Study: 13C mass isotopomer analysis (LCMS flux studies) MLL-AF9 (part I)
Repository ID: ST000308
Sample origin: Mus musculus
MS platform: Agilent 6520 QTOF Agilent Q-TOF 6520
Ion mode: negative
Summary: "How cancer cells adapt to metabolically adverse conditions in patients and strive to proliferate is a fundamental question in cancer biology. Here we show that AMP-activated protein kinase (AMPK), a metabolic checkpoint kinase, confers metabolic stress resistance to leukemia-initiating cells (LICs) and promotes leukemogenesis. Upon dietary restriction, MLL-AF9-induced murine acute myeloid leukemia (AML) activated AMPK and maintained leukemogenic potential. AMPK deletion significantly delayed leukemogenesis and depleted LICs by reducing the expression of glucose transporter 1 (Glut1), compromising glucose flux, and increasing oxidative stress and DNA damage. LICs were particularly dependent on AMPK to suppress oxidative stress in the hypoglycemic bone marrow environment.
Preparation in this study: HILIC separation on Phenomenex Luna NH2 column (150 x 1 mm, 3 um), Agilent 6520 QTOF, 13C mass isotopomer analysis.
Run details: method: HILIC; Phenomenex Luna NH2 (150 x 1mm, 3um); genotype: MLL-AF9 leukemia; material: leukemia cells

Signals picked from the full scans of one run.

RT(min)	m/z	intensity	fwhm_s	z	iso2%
13.90	487.278	2.2e3	34	-	-
13.90	152.994	2.0e3	13	-	-
13.90	438.269	2.0e3	16	1	-
13.90	637.228	1.7e3	20	-	-
13.90	924.935	1.6e3	9	2	-
13.90	250.058	1.5e3	5	-	-
13.90	329.089	1.3e3	16	-	-
13.91	171.076	2.9e3	14	-	-
13.93	503.010	4.3e3	7	-	-
13.93	467.034	2.7e3	8	-	-
13.93	505.009	1.8e3	7	-	-
13.93	383.999	1.4e3	7	-	-
13.93	124.007	1.3e3	8	-	-
13.93	263.003	1.2e3	26	-	-
13.95	437.266	6.3e3	18	-	-
13.95	407.218	1.4e3	7	-	-
13.95	735.175	1.3e3	5	-	-
13.96	421.268	2.2e3	14	-	-
13.96	980.473	1.5e3	10	1	-
13.98	171.006	5.7e3	8	-	-
13.98	473.234	4.2e3	11	1	-
13.98	327.037	2.0e3	8	-	-
13.98	280.018	1.4e3	6	-	-
13.98	263.006	1.4e3	15	-	-
14.00	381.205	2.8e3	10	1	-
14.00	453.216	2.6e3	12	1	49
14.00	421.272	2.1e3	12	-	-
14.00	727.282	1.8e3	6	1	-
14.01	283.260	2.3e3	10	-	-
14.01	515.269	1.3e3	16	-	-
14.01	261.056	1.3e3	7	-	-
14.03	239.017	3.5e3	5	-	-
14.03	545.270	1.8e3	10	-	-
14.03	167.995	1.8e3	5	-	-
14.03	367.234	1.6e3	7	-	-
14.03	662.306	1.2e3	4	2	-
14.05	630.300	4.0e3	8	2	-
14.05	343.210	3.8e3	9	1	-
14.05	635.237	2.8e3	6	-	-
14.05	182.058	1.7e3	14	-	-
14.05	389.116	1.6e3	10	-	-
14.06	431.225	4.5e3	8	1	-
14.06	220.032	3.3e3	12	-	-
14.06	578.315	1.5e3	11	-	-
14.06	195.035	1.3e3	8	-	-
14.08	78.958	2.7e3	12	-	-
14.08	501.262	1.9e3	82	-	-
14.08	417.212	1.6e3	5	-	-
14.08	528.297	1.4e3	5	-	-
14.08	122.985	1.2e3	17	-	-
14.08	685.355	1.2e3	8	1	-
14.10	930.410	2.3e3	7	-	-
14.10	329.195	2.3e3	10	-	-
14.10	503.261	1.4e3	9	-	-
14.11	315.180	3.6e3	9	-	-
14.11	320.090	2.2e3	9	-	-
14.11	429.232	1.7e3	8	-	-
14.11	500.265	1.4e3	6	-	-
14.11	670.334	1.2e3	14	-	-
14.13	859.370	4.5e3	8	1	-
14.13	913.394	2.8e3	7	-	-
14.13	621.289	1.4e3	8	2	-
14.15	594.190	2.0e3	8	-	-
14.15	411.685	1.9e3	10	2	-
14.15	359.186	1.8e3	7	-	-
14.15	345.183	1.4e3	6	-	-
14.15	486.252	1.4e3	11	-	-
14.16	358.196	3.0e3	13	-	-
14.16	372.213	1.9e3	8	-	-
14.16	603.278	1.9e3	11	-	-
14.16	406.191	1.9e3	4	-	-
14.16	519.233	1.8e3	7	1	-
14.16	472.241	1.5e3	16	-	-
14.16	507.159	1.5e3	6	-	-
14.16	537.204	1.3e3	7	-	-
14.16	301.168	1.2e3	8	-	-
14.18	526.165	3.5e3	8	-	-
14.18	238.079	1.9e3	16	-	-
14.18	511.125	1.9e3	14	-	-
14.18	884.350	1.4e3	6	1	-
14.20	730.366	1.7e3	11	1	-
14.20	392.179	1.7e3	7	-	-
14.20	818.209	1.7e3	12	-	-
14.20	415.217	1.6e3	5	-	-
14.20	846.364	1.4e3	9	-	-
14.20	99.056	1.4e3	11	-	-
14.20	714.334	1.3e3	9	-	-
14.20	193.059	1.2e3	11	-	-
14.21	160.006	6.0e3	15	-	-
14.21	640.139	5.8e3	10	1	16
14.21	311.093	5.1e3	22	-	-
14.21	198.087	3.3e3	14	-	-
14.21	179.045	2.7e3	18	-	-
14.21	167.044	2.1e3	14	-	-
14.21	216.097	1.8e3	17	-	-
14.23	210.087	5.5e3	14	-	-
14.23	177.033	5.2e3	12	1	-
14.23	366.041	4.8e3	12	1	15
14.23	628.293	4.3e3	7	1	-
14.23	155.082	4.1e3	14	-	-
